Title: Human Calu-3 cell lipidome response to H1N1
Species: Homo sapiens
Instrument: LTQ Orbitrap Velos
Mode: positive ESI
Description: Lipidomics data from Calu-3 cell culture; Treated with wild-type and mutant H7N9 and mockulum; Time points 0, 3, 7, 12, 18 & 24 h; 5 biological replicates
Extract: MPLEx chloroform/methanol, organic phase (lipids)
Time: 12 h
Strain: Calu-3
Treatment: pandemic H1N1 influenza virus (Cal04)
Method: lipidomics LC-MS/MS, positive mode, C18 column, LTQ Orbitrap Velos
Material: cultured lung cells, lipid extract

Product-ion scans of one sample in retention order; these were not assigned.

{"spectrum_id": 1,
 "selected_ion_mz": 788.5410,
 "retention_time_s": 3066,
 "mz": [729.6057,690.5469,770.8065,504.1208,505.4836,184.0134,476.6642,638.4192,604.7524,548.0659,502.3258],
 "rel_int": [100,19,17,14,13,12,5,4,4,4,3]}

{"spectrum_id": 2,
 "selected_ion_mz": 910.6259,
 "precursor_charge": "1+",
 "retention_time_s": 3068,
 "mz": [899.5901,850.5575,868.5072,650.9071,479.5632,221.1206,753.6104,737.8987,861.7014],
 "rel_int": [100,92,85,77,75,39,35,33,16]}

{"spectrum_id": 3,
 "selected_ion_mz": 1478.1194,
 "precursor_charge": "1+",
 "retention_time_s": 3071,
 "mz": [758.5758,720.6013,734.6998,772.6282,718.6042,759.5513,719.6953,760.6737,941.7858,1418.9761,717.6203,943.7422,746.4628,942.7463,732.5676,774.6748,805.7076,733.7903,903.7911,773.6650,721.4307,761.6441,944.7692,744.2357,843.6239,716.6743],
 "rel_int": [100,78,14,13,11,11,11,9,8,7,7,7,7,7,5,3,3,2,2,2,2,2,1,1,1,1]}

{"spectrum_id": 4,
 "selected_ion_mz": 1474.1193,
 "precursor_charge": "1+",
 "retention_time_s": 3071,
 "mz": [716.5927,758.6054,717.5975,941.6611,759.6496,772.5991,742.6865,730.6470,715.5790,732.6355,1415.0620,773.6442,731.7174,743.6732,899.6045,942.7609,1416.1281,760.6829,733.5479,900.7274,882.4735,699.6852,741.6732,714.5922,843.6448,768.6321,915.7760,766.6223,756.7698,801.8704,746.7496],
 "rel_int": [100,94,55,43,24,18,13,9,7,6,6,5,4,4,4,3,3,3,3,2,2,2,1,1,1,1,1,1,1,1,1]}

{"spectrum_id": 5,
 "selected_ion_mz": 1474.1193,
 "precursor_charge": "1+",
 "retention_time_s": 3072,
 "mz": [716.5974,758.5994,715.6464,759.6417,772.6331,730.6549,714.6801,742.5928,732.5911,941.6074,1415.0994,733.6266,899.6440,767.7051,728.6130,741.6680,768.7707,773.7006,706.6031,942.6752,740.6953,746.6080,760.6919,766.7902,734.6801,898.6284,729.8762,882.7472,782.7970,755.6369,691.6703,754.6907,923.8291,897.5068,924.6244,1413.8334],
 "rel_int": [100,95,20,18,15,14,14,12,9,8,8,5,4,4,4,4,4,4,3,3,3,3,3,2,2,2,2,2,2,2,1,1,1,1,1,1]}

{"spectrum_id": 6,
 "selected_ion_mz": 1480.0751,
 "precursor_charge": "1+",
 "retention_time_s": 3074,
 "mz": [759.6470,721.6130,760.6044,722.6915,758.7172,720.6158,761.6373,773.7089,1421.0946,735.7167,774.7900,772.7662,734.6187,736.7310,723.5665,943.7532,942.7352,747.6876,748.6502,905.7047,1226.9663,733.7234,1422.1558,1225.9032,766.4933,903.5371,1480.0812,944.7408,762.5901,904.8959,906.4292,749.7321,1448.2334,746.6353,732.6847,844.4886],
 "rel_int": [100,91,78,58,54,49,21,15,14,13,12,12,11,9,8,8,7,7,6,5,5,5,5,4,4,4,4,3,3,3,3,3,3,3,3,3]}

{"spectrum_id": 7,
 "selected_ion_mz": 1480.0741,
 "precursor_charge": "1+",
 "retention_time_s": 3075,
 "mz": [759.5986,758.5781,721.5580,720.5606,760.6542,722.5483,773.6625,734.5897,735.6398,1420.1770,772.6790,904.6321,774.6835,746.6621,747.6879,732.5464,941.9619,942.7577,736.6871,733.5784,1421.2006,766.6799,843.7542,806.8978,944.6182,905.5444,844.7808,903.7026,917.6532,946.1439,748.6847,943.6096,1449.2686,1225.9569,1461.7671,761.8416],
 "rel_int": [100,88,82,77,20,16,14,14,13,11,10,7,6,6,6,6,6,5,4,4,3,2,2,2,2,2,2,2,2,2,1,1,1,1,1,1]}

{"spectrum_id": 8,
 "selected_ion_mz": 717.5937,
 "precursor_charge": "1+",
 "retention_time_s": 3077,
 "mz": [183.9861,576.5090,699.6992,575.5310,185.0609,577.2734],
 "rel_int": [100,35,11,4,3,2]}

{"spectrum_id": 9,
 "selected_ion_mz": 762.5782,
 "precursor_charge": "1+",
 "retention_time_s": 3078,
 "mz": [184.0730,185.0766,186.0773,187.0812,124.9997,104.1068],
 "rel_int": [100,18,17,4,3,1]}

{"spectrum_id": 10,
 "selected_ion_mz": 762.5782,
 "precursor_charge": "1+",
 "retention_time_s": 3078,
 "mz": [183.9891,577.6028,185.0209,186.0755,703.6063,744.5841,187.1644,664.6210,621.5566,579.5464,498.6094,603.5472,505.3863,188.1249,490.4284],
 "rel_int": [100,45,22,22,5,4,4,3,3,2,1,1,1,1,1]}

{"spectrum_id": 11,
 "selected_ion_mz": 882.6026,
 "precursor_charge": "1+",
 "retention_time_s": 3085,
 "mz": [308.0751,822.5625,502.5996,872.3142,855.3663,307.0835,738.5598,626.0038,736.4570,754.6235,827.1887,390.9525,479.4792,363.0124,575.5118,790.8816],
 "rel_int": [100,43,14,10,10,9,7,6,6,5,5,3,3,2,2,1]}

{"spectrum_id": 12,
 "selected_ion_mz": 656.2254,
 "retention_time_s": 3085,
 "mz": [369.4035,370.3364,371.3871,341.3350,582.5718,372.3320,201.2011,269.3123,221.0664,241.2823,270.2431,161.1072,189.1420,563.5201,310.3552,260.1777,243.1272,168.2195,271.2295,214.0102,225.2632,147.8479,173.0579,452.4430,342.3628,297.3571,478.5529,145.1871,203.1293,385.3491,293.3486,531.6732,367.2691,306.0263,181.1133,607.1699],
 "rel_int": [100,41,38,28,19,14,14,10,10,9,9,8,8,8,7,7,6,6,6,6,6,5,5,5,5,5,5,5,5,4,4,4,4,4,4,3]}

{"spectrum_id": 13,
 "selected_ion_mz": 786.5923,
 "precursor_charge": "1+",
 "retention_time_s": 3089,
 "mz": [183.9644,185.0505,503.2556,186.0272,504.2111,688.5868,505.2225,768.7511,663.6581,576.5404,603.5128,618.6099,601.5077,632.5829,443.2491,531.2979],
 "rel_int": [100,24,15,10,5,4,2,2,2,2,2,1,1,1,1,1]}

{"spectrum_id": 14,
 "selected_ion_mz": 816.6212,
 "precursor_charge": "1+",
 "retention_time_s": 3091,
 "mz": [631.6863,718.6528,757.7223,184.1910,630.5582,675.9336,552.5466,799.0312,756.4862,605.6594,629.6311,504.5289,534.5956,242.1114,520.7933,193.8800,797.8398,722.3092,431.4594,633.7102],
 "rel_int": [100,63,43,40,21,16,9,9,8,8,7,6,5,4,3,2,2,2,2,1]}

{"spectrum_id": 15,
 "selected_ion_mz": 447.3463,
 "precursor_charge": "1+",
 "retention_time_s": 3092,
 "mz": [289.1503,141.1392,307.2164,431.1733,288.2952,430.4895,275.0892,345.3354,167.0136,181.1513],
 "rel_int": [100,83,28,6,6,4,4,3,2,2]}

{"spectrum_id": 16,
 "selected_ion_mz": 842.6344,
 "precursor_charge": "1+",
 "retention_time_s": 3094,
 "mz": [184.0481,657.6310,824.7645,782.5602,783.4674,656.6009,799.4963,744.6127,600.3572,538.4581,504.2731,476.4330,761.6268,532.3184,502.2298,585.2675,575.8693,576.6757,659.6108,796.7070,402.2470,780.4498,760.6877,722.8877,720.0288,755.4274,314.3817,503.3575,629.5466,524.2925,562.3761,378.3530,558.4454,756.4889,508.4146,551.5516],
 "rel_int": [100,25,21,16,15,11,11,10,8,7,6,6,5,5,4,4,4,4,3,3,3,3,3,2,2,2,2,2,2,2,2,2,1,1,1,1]}

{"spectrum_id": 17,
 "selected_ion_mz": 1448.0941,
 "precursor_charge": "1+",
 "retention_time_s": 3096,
 "mz": [758.5892,690.5338,772.6582,704.6252,941.6567,732.6289,759.5928,873.7278,1389.2948,742.6624,716.6754,775.7577,691.3809,706.6777,705.5162,843.8164,715.6457,714.5634],
 "rel_int": [100,74,18,13,12,4,4,4,3,3,2,2,2,1,1,1,1,1]}

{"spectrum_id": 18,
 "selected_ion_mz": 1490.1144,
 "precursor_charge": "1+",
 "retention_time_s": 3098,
 "mz": [758.5671,732.5721,772.6001,746.5861,784.7231,941.5227,915.6167,1431.1639,731.6412,759.6315,704.5079,706.4979,785.7476,733.6104,730.5273,782.8051,705.6571,967.6962,843.8011,773.5573],
 "rel_int": [100,85,14,13,8,7,6,5,4,4,3,3,2,2,2,2,1,1,1,1]}

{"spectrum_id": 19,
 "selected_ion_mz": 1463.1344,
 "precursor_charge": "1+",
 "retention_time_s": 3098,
 "mz": [758.6078,706.6487,732.5815,705.7209,759.6228,704.6040,941.7812,772.6116,942.6904,720.6772,760.7194,1405.1075,746.6043,943.6676,773.7015,719.9061,718.6576,889.6082,774.6735,1404.1993,915.5707,731.6450,730.8102,888.7631,843.8094,743.6185,733.4844,707.4595,887.6395,703.8563,882.6266,742.6931,862.8866,790.8168,944.8420,744.6631],
 "rel_int": [100,74,50,48,30,29,23,16,16,12,12,10,10,7,7,6,5,4,3,3,3,2,2,2,2,2,2,2,2,2,1,1,1,1,1,1]}

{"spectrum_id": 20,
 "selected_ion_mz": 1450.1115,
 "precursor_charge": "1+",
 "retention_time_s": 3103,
 "mz": [759.6556,690.5702,758.6666,691.6215,692.6171,760.7131,773.6372,772.6782,705.7334,942.7483,704.6184,1390.1488,941.6901,874.6796,943.7642,774.7373,1391.2123,873.7756,844.7446,706.6438,775.7949,776.8115,717.6234,732.6537,883.7767,450.3962],
 "rel_int": [100,76,72,72,18,17,15,14,12,11,11,9,6,5,3,3,3,3,2,2,2,2,2,1,1,1]}

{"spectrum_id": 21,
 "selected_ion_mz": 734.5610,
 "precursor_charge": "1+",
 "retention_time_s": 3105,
 "mz": [184.0078,185.0957,482.5182,672.4025,470.5343,664.8075],
 "rel_int": [100,19,4,3,2,1]}

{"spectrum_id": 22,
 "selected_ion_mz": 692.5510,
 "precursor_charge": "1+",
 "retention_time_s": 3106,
 "mz": [184.0616,185.0819,452.3506,649.6741,186.1388,481.4279,450.5017,351.2937,674.4549,451.4605,660.3546,509.4524,689.7499,673.8436,593.6022,568.8376,564.6345,657.4396,370.3603,470.0732,482.4068,394.3550],
 "rel_int": [100,36,5,5,5,5,4,3,3,3,3,3,2,2,2,2,1,1,1,1,1,1]}

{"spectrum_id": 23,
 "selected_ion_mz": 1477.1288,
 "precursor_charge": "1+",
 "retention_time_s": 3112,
 "mz": [785.6219,691.5804,786.6074,692.5684,784.6322,690.5726,787.6847,799.6235,800.6169,1417.1012,693.6729,705.6071,798.6672,968.6838,706.6551,969.7479,704.5802,717.6271,718.6132,759.6292,758.6703,1418.0431,801.6416,967.8234,875.6687,970.6838,760.6336,873.6421,716.6370,874.7153,732.5017,719.6065,733.6888,909.7887,744.6282,451.0079],
 "rel_int": [100,79,76,53,49,46,18,15,14,13,13,12,9,8,6,6,6,6,5,5,4,4,4,4,4,3,3,3,3,2,2,2,2,2,2,2]}

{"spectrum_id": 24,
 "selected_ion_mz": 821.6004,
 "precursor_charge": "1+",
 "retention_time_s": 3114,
 "mz": [184.0730,638.4263,765.3809,185.0761,766.3830,418.9438,181.9207,452.4485,615.2747,188.0293,375.6825,182.0267,431.9525,243.2906,479.8526,336.9012],
 "rel_int": [100,23,16,13,7,3,3,3,3,3,3,3,3,3,3,3]}

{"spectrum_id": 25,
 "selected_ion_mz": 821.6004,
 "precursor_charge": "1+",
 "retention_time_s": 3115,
 "mz": [638.5964,763.5034,762.4957,654.6808,765.4432,766.3878,184.1016,639.6660,637.8490,804.9764,777.9401,653.3623,566.3381,737.3988,769.7448,723.6373,478.2436,540.1895,680.6737,545.2391,614.4867,689.7983,744.8789,817.6921,185.0679,536.2979,338.3551,724.5482,564.2885,633.5687,734.6302,219.1452,735.4095,187.0580,339.3669,392.4784],
 "rel_int": [100,67,52,47,45,44,35,23,20,20,19,16,14,12,12,11,11,10,10,9,9,8,8,7,6,6,6,6,5,5,4,4,3,3,3,2]}

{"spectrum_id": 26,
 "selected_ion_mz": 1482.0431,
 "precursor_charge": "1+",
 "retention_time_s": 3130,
 "mz": [792.6737,791.6726,691.7565,790.7330,690.6512,692.6628,806.5436,793.8749,1424.2710,766.7126,721.6311,974.8840,716.6379,760.5945,1423.1542,973.4584,1108.9874,736.6550,917.6160,748.7660,704.8546,693.7472,876.6573,749.6859,625.6390,765.1747,908.7185,807.6135,781.5393,717.7336,707.6995,776.3047,846.0063,1007.5319,759.6953,832.0132],
 "rel_int": [100,73,54,47,46,40,32,27,23,21,19,18,12,12,11,11,10,10,9,9,9,9,8,8,8,7,6,6,6,6,6,6,5,5,5,5]}

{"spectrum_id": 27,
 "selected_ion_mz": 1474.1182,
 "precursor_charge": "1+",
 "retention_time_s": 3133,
 "mz": [784.6023,690.5640,798.7638,716.5802,967.7693,704.6272,758.6337,1415.0903,873.6348,691.4280,785.8054,772.6987,730.6635,742.5608,783.4813,775.7298],
 "rel_int": [100,68,13,12,9,9,8,6,4,3,2,2,2,1,1,1]}

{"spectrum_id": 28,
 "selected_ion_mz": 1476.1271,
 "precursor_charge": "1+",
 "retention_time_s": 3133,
 "mz": [784.6377,785.6416,691.6023,690.6134,692.6252,786.6517,799.7477,798.6715,717.6120,716.5936,968.6840,758.6627,705.6646,967.7192,1416.1411,759.7125,704.6458,706.6437,1417.2188,874.7290,800.6953,718.7263,730.7107,941.7694,873.6112,969.7303,760.7050,773.7444,772.5651,746.6964,731.6881,875.7200,869.6669,742.7561,909.7250,870.8383],
 "rel_int": [100,95,62,62,50,23,17,15,11,10,10,10,10,10,9,8,8,8,6,4,3,3,3,3,2,2,2,2,2,2,2,2,1,1,1,1]}

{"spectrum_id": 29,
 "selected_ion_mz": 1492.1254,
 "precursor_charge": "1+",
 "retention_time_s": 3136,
 "mz": [746.6154,759.6028,758.5909,733.6204,732.5914,760.6194,785.5905,784.6692,706.6421,734.6223,747.7023,929.6812,707.6708,773.6952,786.6105,1432.1592,772.5785,1433.2487,942.6521,799.6447,774.6143,916.7677,708.6210,941.7322,761.5739,968.8881,969.7412,915.7524,720.6990,798.6421,967.7393,831.8671,705.6865,889.5280,721.6212,1431.5284],
 "rel_int": [100,35,31,30,27,21,18,11,10,9,8,8,8,7,6,4,4,4,3,2,2,2,2,2,2,2,2,2,2,2,1,1,1,1,1,1]}

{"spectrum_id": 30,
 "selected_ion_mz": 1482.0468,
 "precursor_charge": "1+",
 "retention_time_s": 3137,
 "mz": [790.6027,791.6832,690.5843,692.5857,691.6880,747.7004,792.6746,733.7493,748.6744,760.6751,734.6208,746.6272,805.7046,735.7776,732.7590,804.8131,1422.2390,716.6600,706.5397,1423.1312,759.6219,973.7328,749.6300,721.7648,704.7425,693.3547,722.8562,705.6437,575.5175,761.5262,766.6500,736.6066,787.6086,723.7088,786.7186,695.7006],
 "rel_int": [100,99,66,62,38,31,23,21,18,18,17,15,14,14,14,12,12,12,12,11,10,9,9,9,8,8,8,7,7,7,6,6,6,5,5,5]}

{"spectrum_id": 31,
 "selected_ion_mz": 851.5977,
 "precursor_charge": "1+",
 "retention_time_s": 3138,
 "mz": [666.4728,755.6559,752.5966,792.5273,665.3658,184.1444,709.7378,811.2188,836.2772,754.6334,610.7167,668.6277,417.3079,311.3030,793.6323,547.6691,229.9939,506.5181,826.5454,659.5840,567.4628,342.3363,718.5891,710.6235,545.7462,825.3126,824.3065,669.5823,667.6993,568.3535,764.7499,698.4684,641.2868,449.3617,201.9357,324.0442],
 "rel_int": [100,82,81,79,62,56,53,50,49,47,43,42,39,38,37,35,33,33,31,31,30,29,28,28,27,26,26,23,22,22,21,21,20,20,19,18]}

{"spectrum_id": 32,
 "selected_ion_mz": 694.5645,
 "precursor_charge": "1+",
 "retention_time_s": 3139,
 "mz": [184.0730,185.0766,186.0773,124.9998,104.1071],
 "rel_int": [100,26,12,2,1]}

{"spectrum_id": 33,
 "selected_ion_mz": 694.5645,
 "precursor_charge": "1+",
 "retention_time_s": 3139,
 "mz": [183.9771,185.0655,186.0626,482.4334,651.5969,484.4568,680.7969,650.6899,571.4951,677.4550,616.9670,384.2549,346.3409,592.4451,511.5590,408.9164],
 "rel_int": [100,29,10,3,3,2,2,2,2,2,1,1,1,1,1,1]}

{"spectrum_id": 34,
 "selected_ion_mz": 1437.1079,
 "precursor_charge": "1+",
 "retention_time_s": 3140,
 "mz": [692.6263,746.6281,747.6261,691.6225,690.6129,760.6611,706.5745,929.6631,748.7343,1379.1633,761.6978,1378.3085,704.5306,875.7878,705.5964,930.7899,873.8184,732.6617,831.7465,717.6874,693.6034,762.7318,816.7219,870.6107,743.7025,720.6769,874.8516,744.7095,733.6537],
 "rel_int": [100,92,43,30,29,20,11,10,6,5,5,5,5,4,4,3,2,2,2,2,1,1,1,1,1,1,1,1,1]}

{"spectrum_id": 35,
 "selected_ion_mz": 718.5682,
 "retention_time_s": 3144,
 "mz": [183.9908,377.2810,185.0979,674.6143,186.1210,391.2871,699.7664,207.2622,675.6653,700.6965,672.5099,327.3533,662.3684,583.3151,378.2559,323.9314,589.1401,295.0959,535.5304,663.9298,421.6654,694.3909,512.8304,167.0872,516.3788,399.4124],
 "rel_int": [100,22,12,10,9,8,8,8,8,7,7,6,6,6,5,4,4,4,3,3,3,2,2,2,2,2]}

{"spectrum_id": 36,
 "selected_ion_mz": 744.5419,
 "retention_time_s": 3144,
 "mz": [184.0154,603.5764,602.5708,185.1115,601.6423,684.5508,701.6085,645.9718,685.5457,186.1371,604.4497,478.3756,647.6492,463.3704,531.6862,644.4107,682.7007,725.6708,479.1081,702.5400,620.7423,667.2698,444.1762,491.4559,698.5726,726.3823,319.2380,461.0648,211.0572,354.4265,615.6946,464.3660],
 "rel_int": [100,83,22,16,7,6,5,4,4,3,3,3,3,2,2,2,2,2,1,1,1,1,1,1,1,1,1,1,1,1,1,1]}

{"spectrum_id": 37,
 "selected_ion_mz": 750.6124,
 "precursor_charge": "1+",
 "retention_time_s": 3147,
 "mz": [184.0728,186.0773,185.0766,187.0810,652.4815,495.2952,386.2759,95.0855,387.2825,609.5288,360.2603,124.9994,359.2546,109.1015,385.2716,361.2715,111.1174,497.3109,390.2745,138.1331,104.1067,602.5107,664.1733,97.1015,209.9118,522.4855],
 "rel_int": [100,34,32,9,4,4,3,2,2,2,2,2,2,2,2,2,2,1,1,1,1,1,1,1,1,1]}

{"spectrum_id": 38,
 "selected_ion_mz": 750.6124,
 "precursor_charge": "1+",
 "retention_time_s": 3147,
 "mz": [652.5892,184.0755,186.1153,495.4779,185.1454,565.6991,344.3580,691.5251,572.6705,485.2225,369.2571,733.0680,653.4314,546.7865,627.4092,339.7658,625.7083,700.1676,487.0040,668.5918],
 "rel_int": [100,96,44,21,21,18,13,12,11,10,10,8,7,7,7,6,5,5,4,3]}

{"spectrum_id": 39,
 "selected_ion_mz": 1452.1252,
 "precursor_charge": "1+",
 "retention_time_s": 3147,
 "mz": [693.6361,692.6302,759.6206,758.6450,760.5987,694.5928,773.6412,942.7943,706.5834,772.6049,707.5982,941.7268,1393.1896,943.6572,1392.2043,746.6009,705.8152,708.7085,774.7372,876.6698,691.6946,843.8597,875.7682,761.6692,704.5900,720.6572,690.7136,777.6741,844.7584,930.7845,747.6536,732.6776,877.7015,929.9330,695.4860,883.7407],
 "rel_int": [100,93,81,60,29,26,16,14,13,11,9,8,7,7,6,5,4,4,4,3,3,2,2,2,2,2,2,2,2,2,1,1,1,1,1,1]}

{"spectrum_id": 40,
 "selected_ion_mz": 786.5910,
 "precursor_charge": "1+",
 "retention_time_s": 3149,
 "mz": [184.0107,184.9883,186.0057],
 "rel_int": [100,24,10]}
